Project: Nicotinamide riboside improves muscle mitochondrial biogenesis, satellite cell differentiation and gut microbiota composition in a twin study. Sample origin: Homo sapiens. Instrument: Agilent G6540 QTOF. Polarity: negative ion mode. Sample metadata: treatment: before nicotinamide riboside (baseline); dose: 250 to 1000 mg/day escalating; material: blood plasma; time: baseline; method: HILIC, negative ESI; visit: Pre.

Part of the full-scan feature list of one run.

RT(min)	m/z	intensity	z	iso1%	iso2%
0.12	356.991	1.5e3	-	-	-
0.14	521.000	1.5e3	-	-	-
0.17	484.994	1.3e3	-	-	-
0.19	396.995	1.4e3	-	-	-
0.19	450.990	1.3e3	-	-	-
0.24	648.994	1.4e3	-	-	-
0.24	342.985	1.3e3	-	-	-
0.26	418.990	1.4e3	-	-	-
0.28	341.001	1.4e3	-	-	-
0.28	430.997	1.3e3	-	-	-
0.29	512.994	1.4e3	-	-	-
0.30	256.987	1.5e3	-	-	-
0.30	607.002	1.3e3	-	-	-
0.32	468.990	1.4e3	-	-	-
0.33	434.994	1.3e3	-	-	-
0.36	505.000	1.5e3	-	-	-
0.36	368.989	1.3e3	-	-	-
0.37	486.994	1.5e3	-	-	-
0.40	1269.251	2.1e3	-	-	-
0.40	1333.269	2.0e3	-	-	-
0.40	1205.243	1.4e3	-	-	-
0.42	1021.216	8.5e4	1	31	-
0.42	1085.228	6.5e4	1	35	-
0.42	1149.240	5.5e4	1	36	8
0.42	1213.254	4.7e4	1	36	7
0.42	1277.266	3.7e4	1	42	-
0.42	1341.279	3.2e4	1	45	-
0.42	1405.291	2.5e4	1	47	10
0.42	1469.304	1.9e4	1	47	13
0.42	1533.317	1.4e4	1	61	14
0.42	1597.329	1.1e4	1	56	14
0.42	1191.254	4.6e3	-	-	-
0.42	1147.224	3.9e3	-	-	-
0.42	1113.255	3.4e3	-	-	-
0.42	1319.276	3.2e3	-	-	-
0.42	1447.306	2.3e3	-	-	-
0.42	1511.322	1.9e3	-	-	-
0.43	701.155	2.0e5	1	22	3
0.43	765.167	1.9e5	1	24	-
0.43	829.180	1.6e5	1	25	4
0.43	637.142	1.5e5	1	21	-
0.43	893.192	1.2e5	1	28	5
0.43	957.204	9.9e4	1	32	5
0.43	573.130	6.7e4	1	19	-
0.43	743.167	1.6e4	1	28	-
0.43	807.179	1.5e4	-	-	-
0.43	679.153	1.5e4	-	-	-
0.43	871.192	1.3e4	1	30	-
0.43	509.117	1.1e4	-	-	-
0.43	935.206	1.0e4	-	-	-
0.43	729.184	7.9e3	-	-	-
0.43	793.195	7.4e3	-	-	-
0.43	999.217	7.4e3	1	41	-
0.43	827.163	6.6e3	-	-	-
0.43	763.150	6.6e3	-	-	-
0.43	498.931	6.4e3	-	-	-
0.43	1063.231	6.3e3	-	-	-
0.43	891.175	6.2e3	-	-	-
0.43	857.210	6.2e3	-	-	-
0.43	921.220	5.7e3	-	-	-
0.43	1127.241	5.7e3	-	-	-
0.43	955.187	5.3e3	-	-	-
0.43	1019.200	5.2e3	-	-	-
0.43	985.232	4.3e3	-	-	-
0.43	1049.242	4.2e3	-	-	-
0.43	1255.265	3.9e3	-	-	-
0.44	615.141	1.3e4	-	-	-
0.44	551.127	9.0e3	-	-	-
0.44	434.995	2.2e3	-	-	-
0.44	452.996	1.9e3	-	-	-
0.44	513.001	1.7e3	-	-	-
0.44	402.995	1.7e3	-	-	-
0.44	639.001	1.5e3	-	-	-
0.44	741.003	1.3e3	-	-	-
0.45	583.256	2.4e5	1	34	7
0.45	595.493	3.9e4	1	36	-
0.45	573.451	2.2e4	-	-	-
0.45	368.993	2.4e3	-	-	-
0.45	449.001	2.2e3	-	-	-
0.45	334.994	1.8e3	-	-	-
0.45	318.993	1.7e3	-	-	-
0.45	523.002	1.6e3	-	-	-
0.45	262.994	1.6e3	-	-	-
0.45	192.991	1.5e3	-	-	-
0.45	476.995	1.5e3	-	-	-
0.45	446.997	1.5e3	-	-	-
0.45	348.996	1.5e3	-	-	-
0.45	323.000	1.4e3	-	-	-
0.45	744.999	1.3e3	-	-	-
0.46	593.478	3.7e4	1	37	-
0.46	591.463	1.2e4	1	41	-
0.46	1167.518	7.0e3	-	-	-
0.46	293.177	2.3e3	-	-	-
0.46	367.000	2.1e3	-	-	-
0.46	259.000	2.1e3	-	-	-
0.46	473.001	2.0e3	-	-	-
0.46	438.997	1.9e3	-	-	-
0.46	415.000	1.9e3	-	-	-
0.46	500.998	1.8e3	-	-	-
0.46	286.994	1.8e3	-	-	-
0.46	531.000	1.7e3	-	-	-
0.46	342.989	1.7e3	-	-	-
0.46	553.000	1.6e3	-	-	-
0.46	300.997	1.6e3	-	-	-
0.46	515.001	1.6e3	-	-	-
0.46	511.001	1.5e3	-	-	-
0.46	320.997	1.5e3	-	-	-
0.46	580.999	1.5e3	-	-	-
0.46	632.999	1.5e3	-	-	-
0.46	537.006	1.5e3	-	-	-
0.46	687.002	1.5e3	-	-	-
0.46	609.002	1.4e3	-	-	-
0.46	312.995	1.4e3	-	-	-
0.46	631.001	1.4e3	-	-	-
0.46	446.994	1.4e3	-	-	-
0.46	168.989	1.3e3	-	-	-
0.47	294.985	2.8e3	-	-	-
0.47	384.996	2.1e3	-	-	-
0.47	548.999	2.1e3	-	-	-
0.47	180.990	1.9e3	-	-	-
0.47	498.998	1.9e3	-	-	-
0.47	412.994	1.8e3	-	-	-
0.47	468.995	1.8e3	-	-	-
0.47	416.997	1.7e3	-	-	-
0.47	731.004	1.7e3	-	-	-
0.47	386.993	1.7e3	-	-	-
0.47	364.993	1.7e3	-	-	-
0.47	484.998	1.7e3	-	-	-
0.47	382.999	1.7e3	-	-	-
0.47	486.999	1.7e3	-	-	-
0.47	613.003	1.7e3	-	-	-
0.47	534.998	1.6e3	-	-	-
0.47	352.994	1.6e3	-	-	-
0.47	392.997	1.6e3	-	-	-
0.47	474.995	1.6e3	-	-	-
0.47	462.996	1.6e3	-	-	-
0.47	607.002	1.6e3	-	-	-
0.47	655.005	1.6e3	-	-	-
0.47	428.996	1.6e3	-	-	-
0.47	360.997	1.6e3	-	-	-
0.47	420.995	1.5e3	-	-	-
0.47	643.007	1.5e3	-	-	-
0.47	254.990	1.5e3	-	-	-
0.47	605.003	1.5e3	-	-	-
0.47	528.999	1.5e3	-	-	-
0.47	338.998	1.5e3	-	-	-
0.47	543.000	1.5e3	-	-	-
0.47	424.993	1.5e3	-	-	-
0.47	378.995	1.4e3	-	-	-
0.47	556.998	1.4e3	-	-	-
0.47	689.008	1.4e3	-	-	-
0.47	657.004	1.4e3	-	-	-
0.47	601.008	1.4e3	-	-	-
0.47	274.995	1.3e3	-	-	-
0.47	592.998	1.3e3	-	-	-
0.47	224.997	1.3e3	-	-	-
0.47	679.003	1.3e3	-	-	-
0.47	641.003	1.3e3	-	-	-
0.48	226.994	2.5e3	-	-	-
0.48	344.990	2.1e3	-	-	-
0.48	418.997	1.9e3	-	-	-
0.48	302.993	1.9e3	-	-	-
0.48	540.995	1.9e3	-	-	-
0.48	532.999	1.8e3	-	-	-
0.48	520.998	1.8e3	-	-	-
0.48	394.988	1.6e3	-	-	-
0.48	601.000	1.6e3	-	-	-
0.48	631.004	1.6e3	-	-	-
0.48	611.002	1.6e3	-	-	-
0.48	585.002	1.6e3	-	-	-
0.48	616.998	1.6e3	-	-	-
0.48	725.011	1.5e3	-	-	-
0.48	330.996	1.5e3	-	-	-
0.48	681.005	1.5e3	-	-	-
0.48	597.005	1.5e3	-	-	-
0.48	561.000	1.5e3	-	-	-
0.48	338.994	1.4e3	-	-	-
0.48	761.006	1.4e3	-	-	-
0.48	398.997	1.4e3	-	-	-
0.48	280.989	1.4e3	-	-	-
0.48	579.000	1.4e3	-	-	-
0.48	759.009	1.4e3	-	-	-
0.48	711.004	1.3e3	-	-	-
0.48	801.010	1.3e3	-	-	-
0.48	649.000	1.3e3	-	-	-
0.48	602.997	1.3e3	-	-	-
0.48	665.000	1.3e3	-	-	-
0.48	314.998	1.3e3	-	-	-
0.49	465.306	6.1e3	-	-	-
0.49	306.997	1.7e3	-	-	-
0.49	583.000	1.7e3	-	-	-
0.49	564.999	1.6e3	-	-	-
0.49	466.997	1.6e3	-	-	-
0.49	697.005	1.5e3	-	-	-
0.49	507.001	1.5e3	-	-	-
0.49	516.997	1.5e3	-	-	-
0.49	590.999	1.5e3	-	-	-
0.49	518.996	1.4e3	-	-	-
0.49	765.005	1.4e3	-	-	-
0.49	769.004	1.3e3	-	-	-
0.50	268.990	1.9e3	-	-	-
0.50	372.997	1.8e3	-	-	-
0.50	423.000	1.6e3	-	-	-
0.50	478.999	1.5e3	-	-	-
0.50	537.001	1.4e3	-	-	-
0.50	240.991	1.3e3	-	-	-
0.50	671.011	1.3e3	-	-	-
0.51	203.001	2.8e3	-	-	-
0.52	188.987	2.0e4	-	-	-
0.52	663.003	1.4e3	-	-	-
0.53	267.124	3.2e3	-	-	-
0.53	587.003	1.6e3	-	-	-
0.53	615.000	1.5e3	-	-	-
0.53	568.997	1.3e3	-	-	-
0.53	392.991	1.3e3	-	-	-
0.54	187.007	5.0e4	1	9	-
0.54	396.997	2.0e3	-	-	-
0.54	546.997	1.4e3	-	-	-
0.54	584.996	1.3e3	-	-	-
0.54	414.995	1.3e3	-	-	-
0.55	239.093	1.6e4	-	-	-
0.55	172.992	5.5e3	-	-	-
0.55	456.994	1.5e3	-	-	-
0.55	338.991	1.4e3	-	-	-
0.56	354.990	1.3e3	-	-	-
0.57	229.861	1.5e3	-	-	-
0.58	367.159	1.9e4	1	22	-
0.58	57.976	1.3e3	-	-	-
0.59	369.174	1.3e4	1	20	-
0.59	608.995	1.3e3	-	-	-
0.60	397.205	3.9e3	-	-	-
0.60	180.878	3.1e3	-	-	-
0.61	256.985	1.3e3	-	-	-
0.62	178.881	5.3e3	-	-	-
0.63	400.995	1.6e3	-	-	-
0.63	436.997	1.5e3	-	-	-
0.65	878.590	7.9e3	1	56	-
0.65	179.058	4.1e3	-	-	-
0.65	876.573	3.8e3	1	51	-
0.65	306.998	2.0e3	-	-	-
0.65	230.988	1.9e3	-	-	-
0.65	483.002	1.6e3	-	-	-
0.65	454.997	1.6e3	-	-	-
0.65	723.001	1.3e3	-	-	-
0.65	442.994	1.3e3	-	-	-
0.66	850.560	3.1e4	1	49	-
0.66	852.573	1.6e4	1	43	-
0.66	854.589	7.9e3	1	52	-
0.66	340.999	1.9e3	-	-	-
0.66	373.002	1.6e3	-	-	-
0.66	402.998	1.6e3	-	-	-
0.66	514.999	1.5e3	-	-	-
0.66	370.996	1.4e3	-	-	-
0.66	550.992	1.4e3	-	-	-
0.66	416.999	1.4e3	-	-	-
0.66	262.994	1.4e3	-	-	-
0.66	428.991	1.4e3	-	-	-
0.66	480.999	1.3e3	-	-	-
0.66	569.002	1.3e3	-	-	-
0.67	826.558	2.3e4	1	43	-
0.67	824.543	1.9e4	1	43	-
0.67	294.988	2.0e3	-	-	-
0.67	298.995	1.4e3	-	-	-
0.67	506.997	1.3e3	-	-	-
0.68	828.573	1.2e4	1	45	-
0.68	830.588	9.1e3	1	51	-
0.68	356.996	2.3e3	-	-	-
0.68	484.997	1.9e3	-	-	-
0.69	802.559	3.9e4	1	48	-
0.69	800.543	3.3e3	1	52	-
0.69	344.986	2.2e3	-	-	-
0.69	423.003	2.0e3	-	-	-
0.69	259.001	1.7e3	-	-	-
0.69	556.994	1.3e3	-	-	-
0.70	776.543	1.8e3	-	-	-
0.70	566.999	1.4e3	-	-	-
0.70	346.993	1.4e3	-	-	-
0.71	583.255	1.7e3	-	-	-
0.71	722.513	1.4e3	-	-	-
0.72	587.010	1.3e3	-	-	-
0.74	186.104	1.3e3	-	-	-
0.75	465.001	1.5e3	-	-	-
0.75	388.998	1.3e3	-	-	-
0.76	322.994	1.5e3	-	-	-
0.76	494.996	1.3e3	-	-	-
0.77	103.040	1.0e4	-	-	-
0.77	448.998	1.3e3	-	-	-
0.77	460.999	1.3e3	-	-	-
0.79	117.055	5.3e3	-	-	-
0.86	456.995	1.5e3	-	-	-
0.86	356.992	1.3e3	-	-	-
0.92	129.056	1.8e4	1	8	-
0.95	747.564	4.3e3	1	47	17
0.95	815.551	1.6e3	-	-	-
0.97	762.539	3.7e3	1	56	-
0.98	764.554	6.4e3	1	40	11
0.99	736.523	1.8e3	1	54	-
1.01	745.549	2.3e3	-	-	-
1.02	719.531	2.5e3	1	61	-
1.02	430.998	1.4e3	-	-	-
1.02	312.993	1.3e3	-	-	-
1.03	103.040	2.2e4	1	5	-
1.03	129.056	4.4e3	-	-	-
1.03	334.995	2.6e3	-	-	-
1.03	416.999	2.2e3	-	-	-
1.03	61.988	2.1e3	-	-	-
1.03	268.987	2.0e3	-	-	-
1.03	134.061	2.0e3	-	-	-
1.03	354.996	1.9e3	-	-	-
1.03	406.996	1.9e3	-	-	-
1.03	306.999	1.8e3	-	-	-
1.03	118.993	1.7e3	-	-	-
1.03	481.001	1.7e3	-	-	-
1.03	274.994	1.7e3	-	-	-
1.03	540.994	1.7e3	-	-	-
1.03	584.999	1.7e3	-	-	-
1.03	518.994	1.6e3	-	-	-
1.03	382.997	1.6e3	-	-	-
1.03	338.995	1.6e3	-	-	-
1.03	587.000	1.6e3	-	-	-
1.03	499.000	1.6e3	-	-	-
1.03	288.996	1.6e3	-	-	-
1.03	432.998	1.6e3	-	-	-
1.03	388.995	1.6e3	-	-	-
1.03	317.000	1.5e3	-	-	-
1.03	482.995	1.5e3	-	-	-
1.03	534.998	1.5e3	-	-	-
1.03	627.003	1.5e3	-	-	-
1.03	494.996	1.5e3	-	-	-
1.03	464.999	1.5e3	-	-	-
1.03	292.989	1.5e3	-	-	-
1.03	574.997	1.4e3	-	-	-
1.03	558.997	1.4e3	-	-	-
1.03	180.990	1.4e3	-	-	-
1.03	488.996	1.4e3	-	-	-
1.03	284.996	1.4e3	-	-	-
1.03	713.002	1.3e3	-	-	-
1.03	637.001	1.3e3	-	-	-
1.03	567.001	1.3e3	-	-	-
1.03	577.002	1.3e3	1	47	100
1.03	330.995	1.3e3	-	-	-
1.04	178.051	9.9e4	1	10	-
1.04	112.986	6.2e4	1	2	-
1.04	68.996	1.4e4	-	-	-
1.04	238.078	1.1e4	-	-	-
1.04	144.992	4.3e3	-	-	-
1.04	276.993	3.5e3	-	-	-
1.04	308.998	3.1e3	-	-	-
1.04	194.989	2.8e3	-	-	-
1.04	341.003	2.4e3	-	-	-
1.04	374.991	2.0e3	-	-	-
1.04	318.987	1.9e3	-	-	-
1.04	420.996	1.9e3	-	-	-
1.04	423.001	1.9e3	-	-	-
1.04	336.992	1.8e3	-	-	-
1.04	344.987	1.8e3	-	-	-
1.04	352.992	1.8e3	-	-	-
1.04	523.000	1.8e3	-	-	-
1.04	436.996	1.8e3	-	-	-
1.04	291.002	1.8e3	-	-	-
1.04	302.994	1.7e3	-	-	-
1.04	490.995	1.7e3	-	-	-
1.04	617.000	1.7e3	-	-	-
1.04	569.001	1.7e3	-	-	-
1.04	293.176	1.7e3	-	-	-
1.04	450.994	1.6e3	-	-	-
1.04	594.997	1.6e3	-	-	-
1.04	426.993	1.6e3	-	-	-
1.04	590.993	1.6e3	-	-	-
1.04	402.995	1.6e3	-	-	-
1.04	555.000	1.6e3	-	-	-
1.04	304.991	1.5e3	-	-	-
1.04	262.995	1.5e3	-	-	-
1.04	487.002	1.5e3	-	-	-
1.04	176.998	1.4e3	-	-	-
1.04	236.993	1.4e3	-	-	-
1.04	497.001	1.4e3	-	-	-
1.04	455.003	1.4e3	-	-	-
1.04	563.001	1.4e3	-	-	-
1.04	478.997	1.4e3	-	-	-
1.04	428.996	1.4e3	-	-	-
1.04	405.001	1.4e3	-	-	-
1.04	296.998	1.4e3	-	-	-
1.04	597.004	1.4e3	-	-	-
1.04	655.001	1.3e3	-	-	-
1.04	452.994	1.3e3	-	-	-
1.04	509.000	1.3e3	-	-	-
1.04	480.994	1.3e3	-	-	-
1.04	618.999	1.3e3	-	-	-
1.05	226.994	2.8e3	-	-	-
1.05	440.997	2.6e3	-	-	-
1.05	358.996	2.2e3	-	-	-
1.05	130.992	1.8e3	-	-	-
1.05	449.002	1.6e3	-	-	-
1.05	448.306	1.6e3	-	-	-
1.05	386.995	1.6e3	-	-	-
1.05	262.993	1.4e3	-	-	-
1.05	505.000	1.4e3	-	-	-
1.05	580.995	1.3e3	-	-	-
1.05	570.998	1.3e3	-	-	-
